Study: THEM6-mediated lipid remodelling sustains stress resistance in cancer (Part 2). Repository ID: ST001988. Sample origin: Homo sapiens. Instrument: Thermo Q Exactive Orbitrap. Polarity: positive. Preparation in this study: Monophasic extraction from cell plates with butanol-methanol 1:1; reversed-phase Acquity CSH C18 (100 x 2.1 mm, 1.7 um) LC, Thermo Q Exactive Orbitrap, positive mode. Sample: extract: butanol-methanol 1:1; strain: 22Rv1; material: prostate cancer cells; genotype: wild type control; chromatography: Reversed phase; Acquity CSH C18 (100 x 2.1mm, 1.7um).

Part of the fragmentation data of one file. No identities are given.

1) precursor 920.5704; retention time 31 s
415.2553	598
441.2750	488
443.2868	554
459.2784	669
503.3111	999
855.5162	719

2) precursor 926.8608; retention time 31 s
404.0123	407
415.2576	657
441.2746	712
485.2940	716
529.3213	551
539.0058	442
540.3704	399
541.5634	415
591.3528	435
635.3914	999
665.6346	481

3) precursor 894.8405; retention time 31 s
415.2575	999
441.2735	885
502.3257	807
503.3139	915
529.3235	663
546.3455	757
547.3345	711
591.3632	802
635.3865	735
723.4509	762
747.1130	702
766.4850	713
855.5226	673

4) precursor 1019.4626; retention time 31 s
441.2682	999
541.6576	873
679.4257	985

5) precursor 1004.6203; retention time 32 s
441.2713	999
553.4590	557
619.3925	768
772.9244	631
789.2989	672
873.2613	582

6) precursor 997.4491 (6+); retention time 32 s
414.2718	939
441.2704	995
476.0457	577
536.3780	699
545.0446	725
546.3538	659
1180.7228	907
1222.7671	943
1555.8163	812
2111.6323	797
3445.8462	999

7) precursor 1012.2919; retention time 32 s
441.2721	999
458.3033	640
468.0323	623
529.3145	744
546.3488	733
609.1704	680

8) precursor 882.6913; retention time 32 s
485.2971	873
525.3216	715
608.8160	999

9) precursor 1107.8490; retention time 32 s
428.6040	710
439.4791	636
441.2702	923
616.0510	693
1047.9030	999

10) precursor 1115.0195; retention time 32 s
502.3228	896
708.9067	918
844.5294	999

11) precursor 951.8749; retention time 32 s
406.3315	797
769.7536	999

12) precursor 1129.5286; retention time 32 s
481.4729	705
767.4885	713
1064.8187	999

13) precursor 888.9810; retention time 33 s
1322.2936	799
2152.2478	798
4712.5869	999

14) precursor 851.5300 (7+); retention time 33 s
1871.9984	757
3359.5667	801
3566.0908	953
5950.4888	999

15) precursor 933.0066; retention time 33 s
514.5367	831
594.1552	932
634.3958	894
648.6989	908
790.2566	907
821.2946	828
910.6700	999

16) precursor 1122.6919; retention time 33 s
438.8478	774
540.2127	761
579.7313	761
1004.3694	999
1115.7970	904

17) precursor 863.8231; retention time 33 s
511.9095	999

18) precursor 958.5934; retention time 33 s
453.0783	634
541.6351	679
652.0595	999

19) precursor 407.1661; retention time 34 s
91.0320	910
222.8214	971
369.8132	999

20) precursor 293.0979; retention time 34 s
51.0526	660
78.9150	779
87.9106	743
121.0410	731
177.0249	999

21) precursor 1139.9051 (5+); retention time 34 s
437.9545	677
545.6724	711
1230.0403	937
2767.5967	999

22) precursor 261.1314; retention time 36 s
124.9229	6
134.0189	8
135.0030	71
150.0138	6
192.9997	7
202.8859	6
261.1312	999

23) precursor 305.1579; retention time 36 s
134.0190	18
169.9859	47
177.0249	63
177.0694	6
186.9122	12
244.8701	7
246.8678	5
264.0817	107
305.1574	999

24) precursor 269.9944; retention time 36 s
134.0190	999

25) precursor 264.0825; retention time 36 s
134.0190	228
135.9775	15
162.0141	14
190.0084	25
216.0607	72
246.0715	211
264.0820	999

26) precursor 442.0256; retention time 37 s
374.0370	999

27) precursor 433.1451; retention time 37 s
104.1073	231
112.8960	78
158.9649	183
198.9743	62
214.0056	82
221.0190	264
226.9513	203
228.9561	140
229.9806	144
280.0616	62
280.0923	999
297.9678	82
374.0380	199
375.0384	417

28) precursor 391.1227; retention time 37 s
104.1072	117
120.0032	49
149.0240	48
186.9119	239
198.9741	72
221.0192	96
254.8996	999
260.8448	38
276.8190	40
280.0921	531
304.8339	101
322.8872	102
344.8260	40

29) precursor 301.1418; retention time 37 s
96.9219	286
135.9775	93
164.9304	539
165.9669	49
165.9886	40
176.0664	38
180.9041	732
186.9122	999
204.9221	131
254.8996	650
282.8527	125
301.1419	508

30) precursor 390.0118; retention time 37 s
53.0691	10
123.1270	18
150.9172	14
185.9594	15
254.8994	100
264.0817	116
304.8384	15
322.0409	18
369.7722	14
390.0110	999

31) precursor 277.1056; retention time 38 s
80.9484	5
122.9244	10
124.9226	34
140.0687	8
150.9766	34
164.9299	39
192.9988	8
202.8864	23
218.8599	44
219.0833	24
277.1050	999

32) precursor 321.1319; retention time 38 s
71.0322	9
78.9928	12
135.8933	12
141.8835	10
161.8320	10
164.9309	13
192.9992	16
210.0512	13
235.9554	12
260.8460	19
262.8430	27
275.8557	11
321.1312	999

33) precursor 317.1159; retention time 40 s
156.9522	101
168.9641	386
180.9042	995
196.8784	999
202.8867	560
219.0825	171
228.0378	742
270.8749	366
298.8290	156

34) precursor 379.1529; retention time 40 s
55.0193	80
70.0091	71
87.9172	100
106.9509	175
379.1503	999

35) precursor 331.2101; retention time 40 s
130.0334	9
131.1663	8
201.0313	12
210.1847	16
219.0833	45
235.0570	10
262.8415	18
314.0502	14
331.2090	999

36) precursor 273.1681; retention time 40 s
52.9334	10
156.0419	40
273.1674	999

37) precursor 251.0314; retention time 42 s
59.0495	168
98.9845	137
117.0909	42
129.8880	29
190.9981	57
209.0097	150
251.0303	999

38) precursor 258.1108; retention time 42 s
104.1071	999
125.0000	40
184.0735	43
258.1107	405

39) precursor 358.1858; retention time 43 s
175.1191	75
184.0735	999

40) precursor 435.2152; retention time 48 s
81.9727	63
164.8693	68
244.2792	70
435.2155	999

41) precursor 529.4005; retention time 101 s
184.0735	999

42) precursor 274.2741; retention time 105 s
202.4216	12
263.4684	13
274.2741	999

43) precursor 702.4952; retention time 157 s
61.9216	780
74.9158	676
125.9812	741
232.1394	999
278.0883	892
447.7291	881
536.9905	891

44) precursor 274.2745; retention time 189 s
88.0761	8
91.3738	23
120.8406	9
274.2741	999

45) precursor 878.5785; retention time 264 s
79.8967	192
415.1218	254
415.1759	896
471.2369	524
516.7018	291
527.2970	999
538.0852	269
563.2293	245
579.1579	273
731.4035	294

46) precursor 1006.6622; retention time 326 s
321.1328	482
377.1963	640
415.1748	734
469.1852	468
471.2368	544
487.1962	704
525.2466	275
527.2974	270
543.2567	489
599.3211	281
635.2477	985
653.2574	999
691.3096	227
709.3217	202

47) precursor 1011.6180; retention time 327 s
540.9572	29
716.0309	26
919.4300	29
1011.6160	999

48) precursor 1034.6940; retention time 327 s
139.0464	774
192.0480	787
195.8069	763
218.1406	864
243.9940	848
300.0912	954
326.0327	789
513.5714	855
908.2969	999

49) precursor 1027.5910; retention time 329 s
476.8247	139
495.7984	138
606.1797	159
752.3334	157
833.4647	139
1027.5938	999

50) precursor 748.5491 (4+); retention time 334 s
240.6752	103
414.4603	120
511.0837	139
748.5563	999
755.9246	191
850.0932	155
2565.6465	212

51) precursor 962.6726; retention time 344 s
180.8313	771
195.1381	743
222.9293	880
240.9277	835
519.5477	815
585.7372	901
587.0970	773
815.2139	859
823.1630	999

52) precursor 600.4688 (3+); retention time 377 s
133.0855	193
177.1121	70
221.1385	53
235.4245	49
285.5648	53
386.8362	244
395.1487	54
404.8479	999
415.2550	533
490.1304	60
541.1036	58
600.4752	92
704.4735	65
1281.5676	84

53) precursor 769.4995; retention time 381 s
114.9661	118
120.9662	702
146.8721	139
229.9859	120
311.2585	248
339.2903	694
431.2174	999
459.2460	693
551.7441	133
571.0689	126

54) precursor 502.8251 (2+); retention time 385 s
88.1122	180
97.6681	30
164.9304	262
199.4551	41
266.8779	160
284.8891	677
306.8702	119
368.8259	158
369.2543	31
386.8373	999
404.8473	832
409.0103	36
786.7604	36

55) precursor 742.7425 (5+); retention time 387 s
282.7572	59
413.2787	61
486.1157	73
510.7659	77
528.7786	440
546.7886	999
625.1405	71
626.7465	96
644.7678	134
982.8753	83
1574.2557	89
1810.5018	96
2090.9192	98
2640.7139	95

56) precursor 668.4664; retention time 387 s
67.0550	142
79.9015	125
97.0250	127
111.9639	144
140.9696	121
146.9771	132
197.8055	160
203.1807	168
235.8614	144
308.1983	290
361.2728	999

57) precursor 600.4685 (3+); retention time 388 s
133.0858	254
159.2708	42
177.1116	45
255.8876	47
280.1010	49
284.8879	61
297.0427	46
386.8376	262
404.8472	999
415.2532	440
422.4868	65
600.4729	67
750.1034	73
1796.8422	74

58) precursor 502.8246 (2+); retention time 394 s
88.1122	284
91.3667	87
114.3214	33
164.9301	297
189.3548	37
266.8784	232
284.8886	556
288.8629	44
306.8709	74
368.8287	285
386.8376	999
404.8473	787
419.2442	36
688.9523	42

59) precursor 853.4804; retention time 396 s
286.9905	999
292.1657	82
352.6996	90
853.4894	645

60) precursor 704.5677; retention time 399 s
184.0735	999
185.0770	43
186.0784	33

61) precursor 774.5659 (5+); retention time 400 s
372.7704	158
443.8998	173
605.3492	199
720.3763	175
774.5621	999
866.4667	208
1070.9320	242
1828.6912	216
1928.4237	278

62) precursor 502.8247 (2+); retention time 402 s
88.1122	428
90.4618	36
106.5234	37
107.0886	38
164.9302	214
200.0920	39
266.8788	198
284.8894	459
306.8699	90
317.9930	45
368.8267	254
386.8369	999
404.8468	839
494.7057	40

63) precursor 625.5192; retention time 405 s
57.0705	198
103.0613	214
120.9021	202
339.2918	368
485.1388	226
625.5187	999

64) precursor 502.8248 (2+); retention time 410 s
88.1122	250
91.3746	200
115.7115	32
164.9302	195
240.6158	37
266.8788	151
275.5004	32
284.8889	558
306.8690	128
368.8269	239
386.2651	32
386.8374	999
404.8479	721
452.8098	36

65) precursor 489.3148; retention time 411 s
50.0000	13
148.9587	17
330.2769	21
489.3157	999

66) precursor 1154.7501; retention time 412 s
83.9465	604
138.9233	481
142.1230	492
579.2166	999
648.2465	779
670.7263	608
691.3439	807
745.2867	929
747.4076	639
812.4670	603
893.9476	755
1043.5590	724

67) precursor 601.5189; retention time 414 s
67.0543	212
69.0701	160
81.0697	160
89.0602	149
95.0856	162
97.1012	127
109.1015	151
157.0825	139
206.8188	121
291.7154	135
386.8340	141
404.8465	300
601.5196	999

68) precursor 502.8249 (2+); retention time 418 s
88.1124	246
120.3102	31
138.0214	33
164.9305	158
266.8792	150
284.8888	605
306.8705	62
368.8253	231
382.8662	33
386.8372	999
404.8477	796
436.3880	31
759.4636	32
904.0585	32

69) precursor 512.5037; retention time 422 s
89.0596	281
114.8872	32
133.0858	372
177.1123	154
256.2314	34
256.2624	280
283.2637	226
327.2020	315
396.7914	46
412.1860	39
512.5042	999

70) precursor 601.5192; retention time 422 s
67.0544	106
69.0703	88
81.0703	187
83.0858	130
89.0596	181
95.0855	224
123.1168	102
133.0861	196
339.2894	141
386.8377	185
404.8481	237
467.0839	115
601.5176	999

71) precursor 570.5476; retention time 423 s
51.0687	68
57.0701	80
85.1013	87
95.0856	80
194.1395	70
225.2226	83
233.9672	75
282.0262	78
453.9182	79
570.5486	999

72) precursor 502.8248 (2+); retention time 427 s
88.1121	272
90.3377	33
164.9305	169
262.9050	37
266.8788	183
284.8889	637
287.0840	31
306.8701	129
368.8255	216
386.8372	999
404.8471	909
457.6741	34
579.2326	36
589.7488	32

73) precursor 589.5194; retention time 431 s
95.0855	215
107.0854	107
135.1174	217
251.2372	138
370.3546	197
589.5142	999

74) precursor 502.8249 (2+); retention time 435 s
88.1123	231
142.8608	35
164.9298	203
179.1592	34
262.1911	30
266.8778	208
284.8885	450
306.8711	64
368.8269	235
386.8376	999
404.8473	673
550.4638	41
980.8865	35

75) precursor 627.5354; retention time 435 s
66.9566	132
95.0856	218
109.1008	152
298.2461	151
414.2089	167
613.0305	157
627.5309	999

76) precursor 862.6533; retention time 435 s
88.1123	999
344.8914	57
497.6589	55
541.6517	60
633.8701	62
687.1282	71

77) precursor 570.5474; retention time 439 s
50.0433	34
57.0703	67
71.0857	85
80.0174	33
81.0699	90
85.1014	81
89.0602	41
95.0856	84
109.1011	125
225.2212	72
272.2977	91
340.7563	37
523.8770	38
570.5463	999

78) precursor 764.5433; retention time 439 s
184.0735	78
195.0031	999
570.5474	152
592.5270	38
764.5381	103

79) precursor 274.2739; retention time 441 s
210.9782	9
274.2740	999

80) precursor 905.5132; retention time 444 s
222.2056	76
255.8339	78
286.9904	999
818.2438	90
856.7863	77
905.5101	710

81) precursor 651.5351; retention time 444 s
55.0546	110
57.0337	73
57.0702	174
79.0543	104
81.0702	118
91.0544	91
92.9321	81
95.0855	161
109.1014	131
111.1168	117
165.0086	78
498.8725	103
651.5368	999

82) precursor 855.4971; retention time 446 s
60.9723	58
85.1181	72
87.9115	62
286.9904	999
430.2755	89
468.4459	76
578.5232	94
855.5001	530

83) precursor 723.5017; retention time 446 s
59.0494	64
164.9599	49
184.0743	220
254.8395	54
469.2763	59
495.2908	198
541.8489	54
723.5003	999

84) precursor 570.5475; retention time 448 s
57.0701	115
81.0704	124
89.0597	219
109.1017	116
133.0860	122
161.8297	118
264.8105	146
326.9799	138
433.2514	149
541.6217	135
570.5519	999

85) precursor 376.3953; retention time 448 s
55.0763	87
56.0749	80
95.0860	106
116.0214	108
161.1324	163
261.2290	122
303.3798	107
315.9406	105
330.3343	104
358.8362	184
376.3977	999

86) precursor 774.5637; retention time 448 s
86.0965	32
104.1072	129
184.0735	999
496.3405	109
522.3548	110
589.5198	32
774.5651	103

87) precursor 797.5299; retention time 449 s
140.1725	129
184.0737	156
339.2893	234
425.6690	121
459.2494	999

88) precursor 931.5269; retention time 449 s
152.9118	135
188.8424	157
195.0363	351
249.7630	164
286.9917	999
383.9211	159
392.0037	154
781.2021	164
872.5073	158
931.5236	796

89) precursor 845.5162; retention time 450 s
81.9537	46
86.0962	91
98.9951	56
184.0724	84
281.3277	47
317.1406	51
440.2576	52
542.4904	576
666.4855	999
725.5582	738
831.4825	53

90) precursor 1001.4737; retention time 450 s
176.8750	64
206.2065	84
286.9907	814
881.5134	999
928.0021	107

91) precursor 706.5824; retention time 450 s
184.0735	999
185.0770	327
186.0779	256
187.0813	31
